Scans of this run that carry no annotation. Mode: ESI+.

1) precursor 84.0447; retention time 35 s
- MAJOR, 40-100%: 84.0448
- MODERATE, 10-40%: 56.0502
- MINOR, 0-10%: 53.0029; 55.0550; 57.0342; 67.0547; 72.0284; 81.0335

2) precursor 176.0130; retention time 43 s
- MAJOR, 40-100%: 125.0025
- MODERATE, 10-40%: 97.0079; 106.9921; 128.9506; 146.9611; 153.9556; 158.0025; 176.0131
- MINOR, 0-10%: 55.9351; 87.0445; 88.9688; 90.9481; 125.9610; 130.0079; 130.0649; 135.9450; 143.0130; 148.0181; 148.0751; 152.9970; 158.9608; 166.0287

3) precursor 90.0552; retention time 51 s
- MAJOR, 40-100%: 56.9655; 72.0813; 87.0044
- MODERATE, 10-40%: 72.0449; 72.9377; 79.0184; 88.0235; 90.0553
- MINOR, 0-10%: 55.0548; 55.9351; 60.0450; 60.9583; 61.0291; 62.0605; 65.0392; 70.0657; 71.0690; 71.9298; 73.0291; 73.0654; 74.9759; 77.9991

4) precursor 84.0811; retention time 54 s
- MAJOR, 40-100%: 56.0502; 84.0812
- MINOR, 0-10%: 53.0030; 55.0550; 57.0342; 67.0549; 72.0284

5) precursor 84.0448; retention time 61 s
- MAJOR, 40-100%: 84.0448
- MODERATE, 10-40%: 56.0502
- MINOR, 0-10%: 53.0030; 55.0550; 57.0343; 67.0548; 72.0283

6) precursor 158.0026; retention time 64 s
- MAJOR, 40-100%: 125.0026
- MODERATE, 10-40%: 95.0496; 97.0080; 106.9921; 141.0003
- MINOR, 0-10%: 53.0394; 55.9352; 69.0706; 70.9424; 78.9973; 97.0651; 102.0918; 105.0450; 111.9685; 112.0758; 125.9609; 128.9507; 129.9789; 135.9455; 146.9613; 148.0183; 153.9558

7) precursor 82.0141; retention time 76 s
- MAJOR, 40-100%: 71.0296; 80.0348
- MINOR, 0-10%: 56.9655; 58.9985; 62.0243; 77.0088; 82.0142

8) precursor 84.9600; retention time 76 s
- MAJOR, 40-100%: 56.9655; 84.9601
- MODERATE, 10-40%: 71.9524
- MINOR, 0-10%: 61.0222; 70.0273; 71.0296; 72.0284; 80.0348; 81.0336

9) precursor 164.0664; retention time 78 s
- MAJOR, 40-100%: 100.0246; 118.0349; 146.0296
- MODERATE, 10-40%: 82.0142; 136.0452; 141.0506
- MINOR, 0-10%: 58.9984; 82.0656; 84.9601; 86.9561; 100.0759; 101.0254; 102.0552; 119.0362; 123.0402; 128.0189; 128.0706; 129.0739; 142.0349; 147.0309; 159.0612; 164.0685

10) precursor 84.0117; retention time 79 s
- MAJOR, 40-100%: 72.0284; 81.0335
- MODERATE, 10-40%: 56.0502; 56.9655; 60.0221; 69.0273; 71.0297
- MINOR, 0-10%: 55.0550; 60.9960; 63.0230; 67.0549; 71.9525; 78.0327; 80.0346; 84.0116

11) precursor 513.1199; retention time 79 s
- MAJOR, 40-100%: 191.0765
- MODERATE, 10-40%: 177.0608; 207.0503; 209.0486; 225.0223; 383.1616; 399.1396
- MINOR, 0-10%: 90.9771; 122.9246; 124.9226; 192.0804; 200.0406; 208.0542; 223.0242; 272.8872; 317.0497; 326.8309; 333.0267; 345.1479; 346.1318; 359.1630; 417.1476

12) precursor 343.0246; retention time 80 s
- MAJOR, 40-100%: 207.0505
- MODERATE, 10-40%: 122.9246; 191.0765
- MINOR, 0-10%: 90.9770; 162.0758; 208.0525

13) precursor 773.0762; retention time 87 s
- MAJOR, 40-100%: 148.0034; 273.0180; 398.0314
- MINOR, 0-10%: 251.0373

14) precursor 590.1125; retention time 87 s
- MAJOR, 40-100%: 126.0219; 251.0361
- MODERATE, 10-40%: 90.0553; 215.0694

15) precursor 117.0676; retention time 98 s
- MAJOR, 40-100%: 70.0657
- MODERATE, 10-40%: 71.0690

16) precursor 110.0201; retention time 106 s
- MAJOR, 40-100%: 87.0044
- MODERATE, 10-40%: 96.0096
- MINOR, 0-10%: 55.0550; 67.0548; 69.0704; 72.9375; 77.9991; 81.0704; 82.0656; 83.0496; 83.0607; 88.0045; 88.0233; 94.0121; 97.0095; 105.0036

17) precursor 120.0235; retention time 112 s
- MAJOR, 40-100%: 72.0813; 73.0846; 120.0236
- MODERATE, 10-40%: 56.0502; 74.0605; 97.0079; 102.0552
- MINOR, 0-10%: 55.0550; 56.0583; 57.0341; 57.0535; 60.9871; 74.0879; 78.9975; 84.0448; 91.0545; 101.0794; 102.0132; 102.0220; 102.0632; 103.0545

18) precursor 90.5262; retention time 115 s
- MAJOR, 40-100%: 56.9655
- MODERATE, 10-40%: 71.0297; 72.0813; 79.0183; 88.0235
- MINOR, 0-10%: 55.0549; 60.9583; 65.0390; 72.0285; 72.0449; 72.9377; 73.0289; 73.0652; 73.0845; 74.9759; 80.0349; 81.0334; 87.0042

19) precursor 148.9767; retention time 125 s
- MAJOR, 40-100%: 56.0502; 104.0530; 133.0316
- MODERATE, 10-40%: 61.0113; 102.0552
- MINOR, 0-10%: 74.0065; 74.0242; 74.0606; 84.0448; 85.0287; 87.0266; 89.9400; 97.0079; 105.0372; 107.9505; 120.0114; 121.0283; 125.9609; 130.9664; 148.9768

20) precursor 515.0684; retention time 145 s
- MAJOR, 40-100%: 186.9688; 204.9791; 246.9896; 258.9894; 319.0102
- MODERATE, 10-40%: 174.9687; 277.0000; 337.0208; 379.0308
- MINOR, 0-10%: 97.0285; 198.9683; 200.1496; 200.9842; 203.0012; 210.9681; 216.9803; 240.9786; 265.0000; 270.9886; 289.0000; 358.1451; 397.0375

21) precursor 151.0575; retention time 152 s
- MAJOR, 40-100%: 56.0502; 104.0531; 105.0568; 133.0317; 134.0351
- MODERATE, 10-40%: 57.0536; 61.0113; 102.0552; 103.0585; 106.0489; 135.0275
- MINOR, 0-10%: 58.9212; 62.0146; 63.0072; 74.0242; 74.0606; 75.0276; 87.0266; 88.0302

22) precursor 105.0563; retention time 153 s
- MAJOR, 40-100%: 56.0502; 61.0113
- MODERATE, 10-40%: 62.0146
- MINOR, 0-10%: 57.0536; 58.9957; 62.0107; 63.0071; 77.0060

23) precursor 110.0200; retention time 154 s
- MAJOR, 40-100%: 87.0044
- MODERATE, 10-40%: 67.0548; 96.0096
- MINOR, 0-10%: 55.0550; 65.0392; 68.0501; 68.0582; 69.0706; 77.9990; 81.0704; 82.0656; 83.0496; 88.0045; 90.9481; 92.0499; 97.0098; 98.0077; 105.0145

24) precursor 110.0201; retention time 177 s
- MAJOR, 40-100%: 87.0044
- MODERATE, 10-40%: 96.0096
- MINOR, 0-10%: 55.0550; 67.0548; 68.0500; 68.0582; 69.0705; 72.9376; 77.9990; 81.0703; 82.0655; 83.0495; 88.0043; 90.9479; 94.0119; 97.0098; 105.0148

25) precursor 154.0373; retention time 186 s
- MAJOR, 40-100%: 110.0351; 113.9638
- MODERATE, 10-40%: 111.0382; 128.0454; 131.9739; 136.0144
- MINOR, 0-10%: 54.0301; 72.9376; 82.9262; 111.0317; 113.0941; 129.0488; 135.9450

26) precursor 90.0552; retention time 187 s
- MAJOR, 40-100%: 56.9655; 72.0814; 87.0044
- MODERATE, 10-40%: 72.0450; 72.9377; 79.0184; 88.0234; 90.0554
- MINOR, 0-10%: 55.0549; 55.9351; 60.0450; 61.0291; 65.0391; 70.0655; 73.0285; 74.9757; 77.9991

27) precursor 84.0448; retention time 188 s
- MAJOR, 40-100%: 84.0448
- MODERATE, 10-40%: 56.0502
- MINOR, 0-10%: 53.0030; 55.0550; 57.0342; 67.0548; 72.0285; 81.0336

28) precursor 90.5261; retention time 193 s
- MAJOR, 40-100%: 56.9655
- MODERATE, 10-40%: 65.0391; 72.0814; 72.9377; 88.0235
- MINOR, 0-10%: 55.0549; 60.0451; 70.0131; 70.0653; 71.0295; 71.9297; 72.0450; 73.0288; 73.0476; 73.0842; 74.9758; 79.0183; 87.0043

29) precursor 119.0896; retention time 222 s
- MAJOR, 40-100%: 91.0546
- MODERATE, 10-40%: 72.0813; 119.0903
- MINOR, 0-10%: 55.0549; 58.0658; 59.0736; 65.0392; 73.0847; 78.9974; 90.9481; 92.0580; 97.0079

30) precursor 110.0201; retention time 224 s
- MAJOR, 40-100%: 87.0044
- MODERATE, 10-40%: 67.0548; 96.0096
- MINOR, 0-10%: 55.0550; 68.0580; 69.0705; 72.9373; 77.9991; 81.0339; 81.0703; 82.0656; 83.0496; 83.0608; 88.0045; 90.9480; 94.0122; 97.0098; 98.0079; 105.0147

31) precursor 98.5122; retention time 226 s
- MAJOR, 40-100%: 87.0044
- MODERATE, 10-40%: 71.0497; 81.0703; 96.0096
- MINOR, 0-10%: 53.0393; 55.0185; 55.0550; 56.0502; 56.9655; 57.0342; 58.0295; 69.0340; 70.0657; 71.0608; 72.0450; 72.9376; 77.9991; 79.0548; 81.0339; 86.0066; 90.9479; 97.0097

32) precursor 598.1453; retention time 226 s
- MAJOR, 40-100%: 254.0105; 371.0683; 399.0624; 417.0734
- MODERATE, 10-40%: 136.0759; 192.0104; 208.0050; 238.0156; 372.0538
- MINOR, 0-10%: 81.0883; 86.0451; 165.0538; 182.0813; 215.8054; 235.9994; 248.0244; 277.0266; 311.0324; 338.0483; 400.0442; 418.0719

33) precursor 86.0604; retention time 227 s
- MAJOR, 40-100%: 69.0705
- MODERATE, 10-40%: 57.0580
- MINOR, 0-10%: 56.0502; 58.0658; 67.0548; 86.0605

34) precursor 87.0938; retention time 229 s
- MAJOR, 40-100%: 69.0704
- MODERATE, 10-40%: 57.0580; 70.0737
- MINOR, 0-10%: 56.0502; 58.0614; 58.0658; 59.0690; 67.0549

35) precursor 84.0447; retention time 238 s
- MAJOR, 40-100%: 84.0448
- MODERATE, 10-40%: 56.0502
- MINOR, 0-10%: 53.0030; 55.0550; 57.0342; 57.0706; 67.0549; 72.0283

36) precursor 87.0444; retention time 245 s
- MAJOR, 40-100%: 69.0704; 87.0444
- MODERATE, 10-40%: 57.0580; 58.0658; 69.0341; 70.0737
- MINOR, 0-10%: 53.0029; 56.0500; 56.9654; 59.0498; 60.0449; 67.0546; 68.0500; 70.0657; 72.9376

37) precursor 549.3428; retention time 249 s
- MAJOR, 40-100%: 86.0968; 305.1646; 418.2484
- MODERATE, 10-40%: 372.2428
- MINOR, 0-10%: 132.1021; 174.0707; 192.0809; 243.1647; 259.1592; 287.1549; 306.1669; 356.2483; 390.2529

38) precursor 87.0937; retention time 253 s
- MAJOR, 40-100%: 69.0705
- MODERATE, 10-40%: 68.0042; 71.0931

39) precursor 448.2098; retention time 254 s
- MAJOR, 40-100%: 317.1152
- MODERATE, 10-40%: 86.0968; 289.1205; 299.1047
- MINOR, 0-10%: 126.0548; 132.1017; 138.0546; 158.0260; 175.0529; 176.0365; 186.0210; 187.0528; 188.0370; 204.0316; 226.1127; 227.1158; 255.1150; 258.1019; 259.1038; 271.1098; 318.1177; 335.1278

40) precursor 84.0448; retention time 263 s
- MAJOR, 40-100%: 84.0448
- MODERATE, 10-40%: 56.0502
- MINOR, 0-10%: 53.0030; 55.0550; 56.9655; 57.0341; 57.0706; 67.0548; 72.0284; 81.0335

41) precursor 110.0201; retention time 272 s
- MAJOR, 40-100%: 87.0044
- MODERATE, 10-40%: 96.0096
- MINOR, 0-10%: 54.0346; 55.0550; 65.0391; 67.0548; 68.0502; 68.0582; 69.0704; 77.9990; 81.0703; 82.0656; 83.0497; 88.0045; 92.0497; 97.0097; 98.0075

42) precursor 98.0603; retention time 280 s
- MAJOR, 40-100%: 87.0044
- MODERATE, 10-40%: 70.0657; 96.0095; 98.0603
- MINOR, 0-10%: 55.0186; 55.0550; 56.0503; 56.9655; 69.0340; 71.0497; 72.0450; 72.9375; 77.9991; 79.0547; 81.0339; 81.0703; 86.0067; 90.9479; 95.0121

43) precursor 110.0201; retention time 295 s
- MAJOR, 40-100%: 87.0044
- MODERATE, 10-40%: 96.0096
- MINOR, 0-10%: 55.0550; 67.0548; 72.9376; 77.9991; 81.0702; 82.0655; 83.0496; 88.0046; 90.9480; 97.0098; 105.0146

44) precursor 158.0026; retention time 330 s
- MAJOR, 40-100%: 125.0025
- MODERATE, 10-40%: 95.0495; 97.0079; 106.9921; 141.0003
- MINOR, 0-10%: 53.0394; 55.9352; 78.9974; 97.0651; 102.0913; 105.0448; 111.9685; 112.0759; 112.1122; 128.9509; 135.9452; 143.0131; 146.9611; 148.0181; 153.0335; 153.9555; 158.0028

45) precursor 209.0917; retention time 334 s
- MAJOR, 40-100%: 70.0657; 87.0444; 123.0917; 148.1119; 149.0596; 181.0968; 182.0811; 209.0951
- MODERATE, 10-40%: 69.0704; 72.0813; 84.0448; 84.0811; 86.0967; 95.0857; 107.0855; 150.0629; 177.0549; 191.0817; 191.1058; 191.1796; 192.0652; 192.1013

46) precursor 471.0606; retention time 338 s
- MAJOR, 40-100%: 240.0443; 383.0813
- MODERATE, 10-40%: 224.0131; 242.0235; 266.0233; 282.0547; 284.0341; 339.0551; 365.0706
- MINOR, 0-10%: 222.0324; 238.0286; 246.0363; 247.0400; 263.0616; 264.0443; 308.0341; 337.0753; 367.0484; 381.0658; 385.0596; 409.0602; 427.0727

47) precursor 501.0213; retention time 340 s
- MAJOR, 40-100%: 277.9740; 295.9840
- MODERATE, 10-40%: 235.9637; 249.9792; 294.0053; 379.0005; 380.9796
- MINOR, 0-10%: 162.0546; 174.0756; 233.9844; 253.9736; 267.9905; 275.9956; 276.9653; 278.9768; 294.9771; 319.0018; 351.0057; 352.9846; 381.9828; 397.0115; 398.9889

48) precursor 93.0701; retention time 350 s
- MAJOR, 40-100%: 91.0545; 93.0701
- MODERATE, 10-40%: 53.0393; 71.0296; 80.0348
- MINOR, 0-10%: 51.0236; 55.0185; 81.0338

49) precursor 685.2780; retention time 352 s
- MAJOR, 40-100%: 373.1333
- MODERATE, 10-40%: 120.0811; 355.1228; 520.2005
- MINOR, 0-10%: 138.0547; 160.0630; 221.0617; 311.1326; 337.1125; 428.1153

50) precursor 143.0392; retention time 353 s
- MAJOR, 40-100%: 120.0236
- MODERATE, 10-40%: 97.0078; 124.0756
- MINOR, 0-10%: 55.0550; 78.9973; 79.0183; 81.0703; 83.0495; 83.0859; 84.9601; 88.0234; 96.0810; 97.0286; 97.0650; 97.1013; 98.0603; 102.0132; 103.0543; 125.0233; 125.0598; 125.0790; 125.0951

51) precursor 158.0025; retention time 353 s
- MAJOR, 40-100%: 125.0025
- MODERATE, 10-40%: 97.0079; 106.9921
- MINOR, 0-10%: 53.0393; 55.9351; 69.0704; 78.9974; 95.0494; 97.0650; 102.0915; 105.0448; 112.0758; 112.1122; 115.9641; 128.9507; 135.9451; 141.0003; 143.0130; 146.9611; 148.0182; 153.9558; 158.0028

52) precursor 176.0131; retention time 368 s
- MAJOR, 40-100%: 125.0025
- MODERATE, 10-40%: 106.9921; 158.0026; 176.0132
- MINOR, 0-10%: 55.9350; 84.0812; 85.0288; 87.0444; 97.0079; 128.9506; 130.0321; 130.0650; 134.0266; 135.9448; 143.0130; 146.9611; 148.0183; 152.9971; 153.9556; 158.0599; 159.0764; 166.0289

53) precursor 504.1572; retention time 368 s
- MAJOR, 40-100%: 286.0851; 288.1014; 344.0726
- MODERATE, 10-40%: 70.0657; 116.0707; 161.0380; 199.0533; 217.0632; 254.1127; 257.0406; 326.0619; 343.0886; 361.0986; 371.0819
- MINOR, 0-10%: 60.0451; 72.0814; 229.0459; 270.0900; 316.0779; 318.0568; 353.0746; 389.0927

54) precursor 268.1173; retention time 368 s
- MAJOR, 40-100%: 206.1172; 224.1276; 268.1196
- MODERATE, 10-40%: 100.0760; 123.0441; 140.0703; 182.1178; 192.1014; 251.0997
- MINOR, 0-10%: 57.0706; 67.0548; 70.0656; 71.0861; 81.0701; 84.0811; 95.0860; 107.0489; 149.0593; 165.0545; 193.1336; 198.0846; 250.1087

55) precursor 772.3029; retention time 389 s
- MAJOR, 40-100%: 369.1345; 426.1559; 600.2195
- MODERATE, 10-40%: 341.1390; 398.1181; 428.1277; 456.1674; 485.1935; 513.1874; 564.1989; 572.2230; 582.2104
- MINOR, 0-10%: 86.0604; 325.1434; 370.1217; 410.1217; 438.1561; 495.1768; 552.2005; 554.2157; 744.3140; 772.3044

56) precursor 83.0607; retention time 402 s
- MAJOR, 40-100%: 55.0550; 56.0502; 83.0608
- MODERATE, 10-40%: 59.0498; 71.0296; 80.0348
- MINOR, 0-10%: 53.0028; 53.0393; 55.0185; 60.0450; 69.0271; 72.0283; 74.0970; 80.0581; 81.0337

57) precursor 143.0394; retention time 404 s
- MAJOR, 40-100%: 120.0236
- MODERATE, 10-40%: 97.0079
- MINOR, 0-10%: 55.0550; 71.0497; 74.0606; 78.9972; 79.0182; 83.0861; 84.9600; 88.0235; 97.0288; 97.0649; 97.1014; 98.0603; 102.0132; 115.0542; 117.0701; 125.0233; 125.0596; 125.0959

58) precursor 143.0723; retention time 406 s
- MAJOR, 40-100%: 120.0236; 143.0728
- MODERATE, 10-40%: 97.0079
- MINOR, 0-10%: 55.0550; 74.0608; 78.9975; 79.0184; 84.9602; 88.0235; 97.0649; 97.1016; 98.0602; 102.0132; 117.0702; 125.0235

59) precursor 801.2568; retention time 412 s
- MAJOR, 40-100%: 370.0925; 398.0877; 455.1095; 629.1728
- MODERATE, 10-40%: 112.0755; 457.0803; 514.1456; 542.1415; 599.1602; 601.1765; 611.1622
- MINOR, 0-10%: 70.0657; 201.0315; 311.0457; 370.0549; 427.0735; 485.1204; 524.1274; 553.1526; 581.1506; 583.1663; 801.2495

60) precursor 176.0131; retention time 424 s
- MAJOR, 40-100%: 125.0025
- MODERATE, 10-40%: 97.0079; 106.9921; 158.0026; 176.0132
- MINOR, 0-10%: 75.0267; 78.9976; 84.0811; 87.0445; 88.0222; 128.9508; 130.0082; 130.0319; 130.0651; 143.0126; 145.0284; 146.9611; 148.0182; 152.9973; 153.9555; 158.0600; 166.0289

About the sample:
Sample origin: Mus musculus
Treatment: high-fat diet
Study: The effect of Hyperoside in High-fat Fed mus on Metabolism
